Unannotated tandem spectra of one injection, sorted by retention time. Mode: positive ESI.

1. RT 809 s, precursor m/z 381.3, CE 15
381.3 (999); 234.1 (701); 344.3 (422); 267.5 (400); 180.1 (353); 112.1 (258); 298.7 (250); 221.0 (232); 285.0 (220); 69.1 (207)
95.9 (198); 345.9 (198); 75.1 (194); 291.2 (194); 334.1 (194); 112.9 (185); 205.9 (172); 373.3 (172); 377.1 (172); 150.1 (168)
282.7 (168); 376.7 (164); 136.1 (159); 62.8 (151); 343.9 (151); 70.1 (146); 123.1 (146); 236.9 (142); 252.4 (142); 287.6 (142)
301.2 (142); 314.0 (142); 61.2 (138); 252.4 (138); 278.1 (129); 132.3 (125)

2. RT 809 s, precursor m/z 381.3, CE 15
381.3 (999); 336.2 (687); 291.2 (660); 351.7 (525); 81.1 (517); 381.3 (482); 304.9 (465); 235.1 (443); 79.9 (439); 322.0 (439)
206.1 (379); 236.1 (370); 93.1 (353); 235.1 (341); 152.1 (327); 59.8 (319); 178.1 (319); 337.2 (319); 261.2 (310); 337.2 (302)
366.1 (293); 234.1 (284); 379.1 (284); 342.2 (267); 368.6 (258); 216.1 (249); 291.2 (243); 278.1 (232); 306.7 (232); 325.1 (232)
80.0 (224); 240.8 (224); 361.0 (224); 296.2 (207); 120.8 (198); 245.0 (198)

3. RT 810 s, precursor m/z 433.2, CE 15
433.2 (999); 388.2 (500); 222.1 (433); 387.2 (262); 433.3 (247); 389.2 (174); 86.1 (132); 165.1 (120); 387.2 (116); 103.1 (115)
223.2 (106); 249.2 (101); 388.2 (78); 388.2 (71); 112.1 (67); 164.1 (62); 240.0 (60); 389.2 (58); 136.1 (52); 250.2 (42)
97.1 (41); 268.2 (35); 121.1 (34); 193.1 (34); 116.4 (33); 258.2 (33); 221.2 (31); 194.1 (31); 135.1 (29); 222.2 (28)
308.5 (28); 390.2 (27); 137.1 (27); 137.1 (26); 242.6 (25); 410.0 (24)

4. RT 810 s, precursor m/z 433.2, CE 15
433.2 (999); 388.2 (519); 387.2 (404); 433.3 (249); 222.2 (226); 389.2 (163); 388.2 (155); 103.1 (95); 164.1 (90); 249.2 (90)
137.1 (72); 388.2 (66); 112.1 (63); 223.2 (63); 250.2 (62); 79.0 (48); 268.2 (48); 97.1 (45); 193.1 (38); 267.2 (38)
136.1 (35); 121.1 (35); 433.2 (35); 194.1 (33); 166.1 (32); 86.1 (31); 390.2 (28); 221.2 (28); 390.2 (25); 222.1 (24)
261.1 (24); 165.1 (23); 98.1 (22); 304.7 (22); 125.1 (21); 137.1 (21)

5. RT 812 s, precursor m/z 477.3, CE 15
477.3 (999); 432.2 (526); 294.2 (175); 433.2 (119); 276.2 (77); 414.2 (74); 386.2 (73); 266.2 (45); 163.1 (45); 295.2 (40)
312.2 (39); 168.1 (25); 248.2 (24); 434.2 (22); 415.2 (21)

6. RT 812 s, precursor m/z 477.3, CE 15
477.3 (999); 432.2 (528); 294.2 (188); 433.2 (89); 414.2 (83); 386.2 (79); 276.2 (71); 191.1 (59); 163.1 (51); 266.2 (39)
248.2 (38); 168.1 (34); 312.2 (32); 277.2 (31); 121.1 (26); 173.1 (26)

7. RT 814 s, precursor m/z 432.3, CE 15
432.3 (999); 387.2 (787); 388.2 (596); 222.1 (479); 249.2 (321); 165.1 (281); 388.2 (270); 389.2 (175); 86.1 (156); 103.1 (147)
164.1 (135); 136.1 (132); 221.2 (109); 137.1 (105); 389.2 (97); 137.1 (82); 193.1 (82); 121.1 (78); 194.2 (64); 97.1 (56)
223.2 (56); 242.1 (55); 390.2 (53); 162.7 (52); 267.2 (52); 148.1 (50); 95.1 (49); 390.2 (48); 105.1 (47); 125.1 (46)
389.2 (45); 112.1 (44); 164.3 (43); 182.1 (43); 268.2 (42); 222.2 (40)

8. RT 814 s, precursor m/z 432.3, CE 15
432.3 (999); 387.2 (745); 388.2 (400); 222.2 (340); 249.2 (255); 103.1 (180); 388.2 (161); 389.2 (150); 388.2 (133); 86.1 (120)
136.1 (103); 137.1 (83); 165.1 (78); 137.1 (74); 164.1 (74); 432.2 (49); 221.2 (48); 223.2 (47); 166.1 (47); 121.1 (41)
390.2 (34); 270.1 (34); 294.2 (34)

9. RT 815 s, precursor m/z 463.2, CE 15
463.2 (999); 418.2 (669); 280.2 (202); 419.2 (202); 178.1 (89); 149.1 (80); 222.1 (61); 385.7 (55); 420.2 (54); 281.2 (54)
135.1 (47); 107.1 (47); 82.5 (44); 234.2 (44); 67.6 (43); 262.1 (42); 283.0 (42); 401.2 (41); 252.2 (39); 206.1 (39)
202.9 (38); 417.2 (36); 205.1 (36); 372.2 (35); 110.8 (34); 195.0 (34); 224.1 (33); 369.4 (33); 410.5 (33); 107.8 (32)
283.0 (32); 148.1 (31); 195.1 (31); 382.2 (31); 164.1 (31); 315.1 (31)

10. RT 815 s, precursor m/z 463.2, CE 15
463.2 (999); 418.2 (622); 280.2 (131); 124.1 (92); 194.1 (91); 401.2 (83); 121.1 (82); 252.2 (59); 419.2 (56); 372.2 (51)
173.8 (51); 195.1 (50); 400.2 (49); 224.1 (46); 419.2 (44); 93.1 (38); 386.4 (37); 131.1 (37); 149.1 (35); 301.2 (35)
159.0 (34); 351.4 (34); 148.1 (33); 135.1 (32); 177.1 (32); 222.1 (30); 180.1 (29); 234.1 (29); 365.9 (27); 178.1 (27)
355.2 (27); 432.0 (27); 137.1 (26); 159.1 (26)

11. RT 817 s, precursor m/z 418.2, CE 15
418.2 (999); 373.2 (643); 418.2 (327); 418.2 (301); 374.2 (254); 373.2 (246); 253.2 (243); 360.9 (243); 278.0 (220); 70.6 (214)
131.5 (187); 339.4 (181); 235.1 (178); 374.2 (164); 414.6 (161); 105.2 (155); 307.3 (148); 374.2 (138); 229.2 (135); 315.8 (128)
75.3 (125); 150.0 (125); 206.1 (125); 364.6 (125); 118.9 (122); 375.2 (115); 199.8 (112); 216.8 (112); 415.6 (112); 228.2 (108)
58.1 (105); 79.0 (105); 79.9 (105); 277.6 (105); 107.6 (102); 265.7 (102)

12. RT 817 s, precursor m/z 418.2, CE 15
373.2 (999); 418.2 (630); 228.1 (299); 372.1 (244); 253.7 (222); 230.7 (190); 374.2 (189); 121.1 (160); 202.1 (149); 149.1 (142)
315.2 (131); 374.2 (131); 367.8 (124); 223.1 (120); 250.0 (113); 271.9 (113); 399.5 (109); 284.4 (106); 412.2 (98); 247.9 (95)
357.1 (95); 254.6 (91); 410.8 (91); 350.1 (87); 323.7 (84); 375.2 (84); 155.0 (83); 208.1 (80); 236.1 (80); 107.0 (77)
235.1 (77); 373.1 (77); 82.1 (73); 122.1 (73); 294.9 (73); 81.9 (69)

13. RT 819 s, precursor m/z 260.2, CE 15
178.1 (999); 76.8 (780); 137.6 (780); 183.9 (671); 254.1 (630); 93.1 (602); 84.7 (561); 237.6 (561); 116.9 (547); 83.8 (534)
84.8 (534); 117.9 (493); 75.8 (479); 122.6 (452); 163.9 (452); 176.2 (452); 73.0 (450); 120.1 (438); 84.6 (424); 126.4 (424)
81.5 (424); 174.0 (410); 170.9 (397); 64.5 (382); 102.7 (370); 229.8 (342); 248.2 (329); 56.9 (326); 163.0 (315); 227.9 (315)
107.3 (301); 159.5 (301); 178.1 (301); 190.9 (301); 195.1 (301); 141.8 (287)

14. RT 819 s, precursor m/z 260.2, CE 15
83.9 (999); 142.6 (920); 99.0 (823); 75.0 (783); 86.1 (721); 228.2 (705); 193.0 (666); 113.1 (607); 211.0 (568); 102.7 (470)
127.1 (470); 224.1 (470); 143.3 (450); 248.6 (450); 107.1 (411); 123.1 (411); 250.2 (392); 74.1 (372); 225.0 (372); 116.8 (367)
153.0 (353); 171.4 (333); 112.7 (311); 125.1 (294); 219.4 (294); 243.5 (294); 247.9 (294); 251.6 (294); 195.0 (274)

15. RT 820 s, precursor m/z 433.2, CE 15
433.2 (999); 388.2 (264); 222.2 (211); 387.2 (176); 103.1 (95); 388.2 (74); 389.2 (58); 165.1 (56); 249.2 (52); 86.1 (51)
137.1 (49); 389.2 (47); 136.1 (42); 249.2 (38); 119.1 (34); 223.2 (30); 182.1 (29); 97.1 (27); 194.1 (27); 123.0 (23)
94.1 (20); 252.2 (17); 194.2 (16); 433.4 (16); 390.2 (15); 135.1 (15); 341.3 (15); 221.2 (14); 137.1 (14); 166.1 (14)
269.2 (12); 110.0 (12); 255.7 (12); 392.2 (12); 96.3 (12); 295.2 (12)

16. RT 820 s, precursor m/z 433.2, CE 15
433.2 (999); 222.1 (442); 388.2 (349); 388.2 (261); 387.2 (243); 433.3 (215); 103.1 (122); 164.1 (109); 165.1 (95); 249.2 (72)
388.2 (61); 389.2 (54); 389.2 (53); 390.2 (53); 97.1 (50); 136.1 (50); 249.2 (49); 109.1 (48); 389.2 (46); 86.1 (43)
193.1 (41); 223.2 (40); 112.1 (37); 252.2 (37); 268.2 (36); 137.1 (30); 267.2 (30); 433.2 (28); 391.2 (26); 121.1 (26)
134.1 (26); 147.1 (24); 119.1 (24); 182.1 (24); 138.1 (23); 390.2 (23)

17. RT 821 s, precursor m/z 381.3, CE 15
381.3 (999); 291.2 (455); 336.2 (241); 73.0 (223); 178.1 (207); 266.0 (202); 235.1 (199); 234.1 (196); 60.6 (180); 234.1 (174)
52.4 (171); 55.7 (171); 277.2 (166); 103.3 (160); 72.5 (152); 139.8 (149); 197.4 (146); 371.4 (144); 347.2 (141); 52.3 (138)
103.9 (135); 209.1 (124); 66.9 (116); 208.1 (116); 349.9 (113); 50.8 (111); 223.4 (111); 114.0 (108); 158.6 (108); 304.4 (108)
159.2 (105); 145.4 (102); 147.1 (102); 241.5 (102); 178.1 (102); 125.2 (99)

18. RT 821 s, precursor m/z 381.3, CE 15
381.3 (999); 336.2 (481); 291.2 (431); 126.1 (384); 381.3 (260); 234.1 (217); 180.1 (216); 109.0 (169); 235.1 (159); 178.1 (137)
149.1 (128); 166.1 (122); 165.1 (116); 236.1 (109); 263.2 (106); 196.8 (103); 75.1 (100); 80.8 (100); 350.7 (100); 205.1 (90)
193.8 (87); 237.1 (84); 337.2 (81); 93.1 (76); 166.0 (75); 206.1 (75); 225.8 (72); 234.2 (72); 322.2 (66); 121.1 (66)
84.1 (61); 151.1 (59); 168.1 (59); 268.0 (59); 284.6 (59); 103.9 (55)

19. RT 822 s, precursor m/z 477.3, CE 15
477.3 (999); 432.2 (490); 294.2 (212); 433.2 (166); 266.2 (50); 386.2 (50); 295.2 (45); 414.2 (42); 191.1 (40); 276.2 (36)
312.2 (27); 434.2 (27); 248.2 (26); 163.1 (26); 414.2 (26); 121.1 (23); 219.1 (23); 162.1 (23); 415.2 (21); 220.1 (20)

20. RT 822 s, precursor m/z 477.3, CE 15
477.3 (999); 432.2 (470); 294.2 (141); 433.2 (108); 266.2 (60); 386.2 (48); 163.1 (41); 414.2 (40); 276.2 (35); 121.1 (28)
191.1 (26); 237.1 (25); 434.2 (24); 295.2 (23); 107.1 (20)

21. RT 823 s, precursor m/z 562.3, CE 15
562.3 (999); 562.3 (723); 517.3 (528); 518.3 (286); 369.2 (191); 135.6 (189); 517.2 (178); 264.2 (159); 292.2 (125); 495.5 (117)
397.2 (111); 269.3 (105); 430.2 (101); 88.2 (99); 133.1 (95); 346.9 (95); 222.0 (93); 229.6 (93); 424.1 (93); 131.3 (89)
153.1 (87); 362.8 (87); 124.6 (85); 544.0 (83); 302.7 (82); 434.6 (82); 83.3 (77); 187.0 (77); 206.1 (77); 187.1 (76)
381.1 (76); 139.7 (70); 154.2 (70); 151.7 (68); 224.1 (68); 521.5 (68)

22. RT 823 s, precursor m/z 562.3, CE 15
562.3 (999); 517.3 (507); 299.0 (134); 430.2 (119); 240.2 (107); 109.1 (85); 520.3 (82); 282.0 (79); 485.1 (72); 414.2 (69)
424.3 (69); 518.3 (65); 379.7 (64); 363.2 (62); 130.5 (60); 369.1 (59); 374.6 (57); 543.3 (57); 121.0 (55); 226.1 (55)
349.4 (55); 521.3 (55); 536.2 (55); 431.2 (54); 234.0 (52); 381.2 (52); 466.2 (52); 105.1 (50); 329.9 (50); 379.2 (50)
522.1 (50); 402.5 (49); 249.2 (47); 284.9 (47); 354.3 (47); 362.2 (47)

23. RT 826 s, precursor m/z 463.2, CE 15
463.2 (999); 418.2 (482); 280.2 (106); 400.2 (63); 401.2 (55); 419.2 (55); 152.1 (44); 149.1 (43); 298.2 (42); 419.2 (41)
262.1 (40); 126.1 (36); 57.3 (35); 224.1 (30); 193.1 (29); 366.9 (29); 153.7 (28); 252.2 (26); 418.3 (26); 91.1 (25)
223.1 (24); 64.6 (24); 206.2 (24); 401.2 (24); 194.1 (23); 338.8 (23); 453.5 (23); 175.1 (23); 177.1 (23); 451.2 (23)
178.1 (22); 389.7 (22); 425.5 (22); 439.5 (21); 463.3 (21); 371.6 (20)

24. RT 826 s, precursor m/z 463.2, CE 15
463.2 (999); 418.2 (716); 280.2 (205); 419.2 (71); 400.2 (64); 177.1 (53); 86.1 (46); 107.1 (41); 298.2 (40); 178.1 (35)
401.2 (33); 372.2 (32); 442.9 (30)

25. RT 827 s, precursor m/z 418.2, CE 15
418.2 (999); 373.2 (560); 373.2 (294); 102.8 (202); 229.7 (188); 374.2 (159); 121.0 (155); 150.0 (112); 418.2 (110); 282.1 (103)
93.6 (101); 66.2 (95); 93.2 (95); 193.5 (93); 112.1 (87); 351.8 (87); 188.9 (85); 206.9 (85); 113.6 (83); 226.2 (83)
59.6 (82); 168.4 (81); 201.1 (81); 200.1 (76); 206.2 (76); 303.8 (76); 341.0 (76); 205.1 (74); 258.5 (74); 394.3 (74)
104.3 (74); 253.2 (73); 134.3 (70); 236.0 (70); 70.3 (68); 249.6 (68)

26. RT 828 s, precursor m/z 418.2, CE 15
373.2 (999); 418.2 (847); 418.2 (309); 155.5 (160); 107.1 (148); 208.1 (148); 100.3 (126); 288.1 (122); 280.2 (115); 150.1 (109)
334.5 (105); 374.2 (100); 136.1 (93); 375.2 (88); 389.2 (86); 403.1 (86); 166.1 (78); 126.1 (76); 88.0 (73); 165.1 (72)
335.7 (72); 112.1 (64); 375.2 (64); 225.9 (62); 93.1 (60); 180.1 (57); 109.1 (55); 255.1 (55); 306.0 (55); 379.7 (55)
376.2 (52); 374.2 (51); 80.8 (50); 209.2 (50); 222.1 (50); 372.2 (50)

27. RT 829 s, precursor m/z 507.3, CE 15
507.3 (999); 168.1 (420); 493.3 (184); 301.1 (175); 369.3 (157); 324.2 (152); 462.3 (150); 507.2 (144); 462.3 (135); 362.5 (132)
373.5 (132); 401.4 (118); 121.1 (114); 93.9 (104); 90.5 (102); 380.1 (102); 96.7 (100); 267.2 (100); 150.1 (93); 182.2 (93)
204.4 (93); 422.0 (93); 66.2 (91); 187.4 (86); 417.2 (84); 345.7 (82); 74.7 (79); 176.8 (79); 507.2 (79); 117.8 (77)
194.1 (77); 240.5 (77); 463.3 (77); 52.4 (75); 60.7 (75); 100.2 (75)

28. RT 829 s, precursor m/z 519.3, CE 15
519.3 (999); 519.3 (347); 441.7 (265); 430.2 (215); 126.1 (212); 474.3 (201); 263.2 (171); 177.1 (143); 315.1 (128); 336.2 (128)
474.3 (126); 112.7 (125); 234.1 (125); 244.9 (122); 178.1 (118); 152.1 (115); 344.2 (115); 519.3 (115); 386.2 (112); 291.2 (111)
149.1 (109); 304.5 (106); 365.4 (106); 146.1 (103); 236.1 (103); 462.2 (103); 254.0 (100); 460.9 (100); 125.1 (93); 150.1 (93)
475.2 (93); 504.4 (93); 180.1 (87); 297.8 (87); 475.3 (87); 458.3 (84)

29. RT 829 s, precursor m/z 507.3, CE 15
507.3 (999); 463.2 (164); 462.3 (140); 369.3 (129); 507.3 (107); 358.3 (102); 109.1 (95); 507.2 (85); 222.1 (85); 222.1 (79)
452.3 (69); 507.2 (68); 463.3 (62); 374.8 (62); 297.1 (53); 168.1 (52); 324.2 (52); 195.1 (50); 111.1 (48); 149.4 (48)
391.2 (48); 194.1 (47); 239.1 (47); 279.2 (47); 417.2 (47); 255.1 (45); 240.1 (43); 148.1 (40); 320.0 (40); 412.8 (40)
241.3 (38); 419.7 (38); 462.2 (38); 121.1 (36); 169.1 (35); 357.6 (35)

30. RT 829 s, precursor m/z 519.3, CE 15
519.3 (999); 291.2 (351); 291.2 (330); 386.2 (197); 282.1 (175); 381.3 (166); 240.4 (148); 263.2 (145); 167.1 (130); 180.1 (130)
243.2 (130); 328.1 (118); 458.8 (112); 339.7 (106); 336.2 (100); 200.4 (97); 323.1 (97); 519.3 (95); 194.1 (91); 474.3 (88)
237.1 (85); 519.3 (78); 77.2 (76); 276.5 (76); 144.4 (72); 70.1 (71); 473.2 (70); 395.2 (70); 463.5 (70); 383.3 (67)
112.1 (64); 177.0 (64); 292.2 (64); 357.6 (64); 162.9 (61); 170.1 (61)

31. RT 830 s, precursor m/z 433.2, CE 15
433.2 (999); 388.2 (369); 222.2 (286); 387.2 (239); 165.1 (104); 388.2 (95); 389.2 (91); 103.1 (72); 390.2 (66); 164.1 (65)
112.1 (64); 86.1 (57); 242.1 (47); 249.2 (42); 389.2 (40); 97.1 (39); 389.2 (35); 194.1 (32); 137.1 (30); 193.1 (30)
250.1 (28); 223.2 (25); 109.0 (24); 137.1 (24); 268.2 (21); 147.1 (20); 136.1 (19); 221.1 (19); 166.1 (17); 251.2 (17)
69.1 (17); 81.1 (16); 109.1 (16); 180.1 (16); 119.1 (16); 121.1 (15)

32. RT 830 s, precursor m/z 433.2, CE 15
433.2 (999); 388.2 (487); 222.1 (389); 387.2 (231); 389.2 (181); 388.2 (169); 103.1 (118); 387.2 (110); 86.1 (88); 433.3 (80)
165.1 (72); 164.1 (67); 137.1 (44); 97.1 (43); 112.1 (37); 249.2 (35); 223.2 (33); 95.1 (33); 136.1 (32); 252.2 (28)
390.2 (25); 249.2 (25); 242.1 (24); 122.1 (22); 268.2 (22); 250.1 (21); 147.1 (20); 193.1 (20); 84.0 (20); 194.2 (20)

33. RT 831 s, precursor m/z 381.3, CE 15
381.3 (999); 291.2 (362); 234.1 (332); 165.1 (287); 59.0 (269); 75.8 (237); 132.7 (228); 336.2 (222); 116.7 (171); 54.2 (155)
135.7 (134); 336.2 (119); 337.2 (118); 126.1 (112); 259.1 (112); 287.1 (112); 345.1 (112); 84.1 (109); 214.0 (109); 156.2 (107)
372.5 (107); 70.8 (105); 98.1 (105); 130.4 (105); 346.8 (105); 352.2 (102); 166.0 (100); 192.0 (98); 155.6 (96); 345.6 (96)
236.1 (95); 149.1 (89); 361.8 (89); 56.5 (84); 313.7 (82); 78.2 (80)

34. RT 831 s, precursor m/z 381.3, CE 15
381.3 (999); 291.2 (385); 336.2 (276); 322.2 (144); 109.7 (103); 132.0 (84); 338.2 (84); 180.1 (82); 120.1 (80); 234.1 (80)
112.1 (79); 142.3 (76); 206.1 (76); 84.1 (74); 86.1 (72); 112.1 (71); 208.1 (68); 235.1 (68); 105.1 (67); 210.1 (61)
126.6 (61); 121.1 (59); 148.1 (59); 149.1 (59); 236.1 (55); 95.1 (55); 179.1 (53); 251.1 (53); 266.5 (49); 279.2 (49)
381.2 (49); 201.1 (48); 178.1 (46); 180.4 (46); 177.1 (44); 212.0 (44)

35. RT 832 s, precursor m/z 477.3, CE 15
477.3 (999); 432.2 (521); 294.2 (136); 433.2 (90); 414.2 (65); 276.2 (64); 266.2 (43); 191.1 (42); 163.1 (41); 145.1 (33)
386.2 (26)

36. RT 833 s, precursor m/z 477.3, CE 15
477.3 (999); 432.2 (445); 294.2 (155); 433.2 (99); 414.2 (64); 191.1 (62); 276.2 (46); 295.2 (46); 266.2 (45); 386.2 (40)
434.2 (27); 163.1 (26)

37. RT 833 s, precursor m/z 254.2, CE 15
63.6 (999); 198.9 (953); 126.5 (937); 167.3 (843); 161.5 (750); 147.0 (718); 168.1 (718); 64.5 (687); 156.7 (687); 210.2 (671)
59.7 (656); 88.1 (656); 128.4 (609); 90.0 (594); 50.7 (578); 57.0 (578); 113.5 (578); 65.9 (562); 189.6 (546); 73.0 (515)
78.6 (515); 52.4 (500); 188.4 (500); 228.6 (484); 181.1 (453); 194.0 (453); 57.9 (452); 149.0 (419); 57.0 (406); 124.0 (406)
109.1 (390); 243.8 (390); 151.1 (375); 172.0 (375); 237.3 (375); 189.1 (359)

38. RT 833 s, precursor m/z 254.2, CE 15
240.1 (999); 79.0 (948); 197.7 (880); 146.7 (863); 107.4 (813); 193.0 (626); 216.8 (525); 154.9 (508); 131.6 (474); 212.1 (440)
148.5 (372); 144.7 (356); 194.1 (339); 123.1 (322); 235.9 (322); 153.1 (305); 254.5 (305); 138.6 (271); 137.6 (254); 159.2 (254)
241.1 (254); 111.9 (237); 186.7 (237); 212.1 (237)

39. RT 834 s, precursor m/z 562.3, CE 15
562.3 (999); 517.3 (225); 287.1 (96); 195.2 (90); 208.1 (84); 479.5 (80); 378.2 (73); 492.3 (67); 412.0 (66); 372.9 (60)
320.9 (56); 506.8 (56); 111.4 (54); 209.7 (52); 518.3 (52); 201.9 (49); 379.7 (49); 430.2 (49); 518.4 (49); 292.2 (49)
147.8 (48); 518.3 (48); 265.2 (47); 283.1 (47); 359.4 (47); 422.6 (44); 100.1 (43); 222.1 (43); 226.7 (43); 272.0 (43)
472.6 (43); 86.5 (42); 222.9 (42); 259.2 (42); 403.9 (42); 155.9 (40)

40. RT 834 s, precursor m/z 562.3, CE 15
562.3 (999); 517.3 (215); 517.3 (141); 344.2 (92); 186.8 (90); 518.3 (87); 426.5 (77); 519.3 (70); 206.5 (62); 517.8 (61)
430.2 (55); 176.1 (50); 152.1 (48); 324.0 (45); 360.2 (43); 313.1 (37); 327.8 (36); 264.2 (32); 536.3 (32); 259.1 (31)
431.2 (30); 183.1 (29); 189.1 (29); 328.3 (29); 112.1 (28); 324.1 (28); 402.2 (28); 416.2 (28); 502.2 (28); 527.3 (28)
249.2 (27); 308.2 (27); 313.0 (27); 390.2 (27); 391.9 (27); 496.6 (27)

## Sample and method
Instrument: Waters SYNAPT G2-S
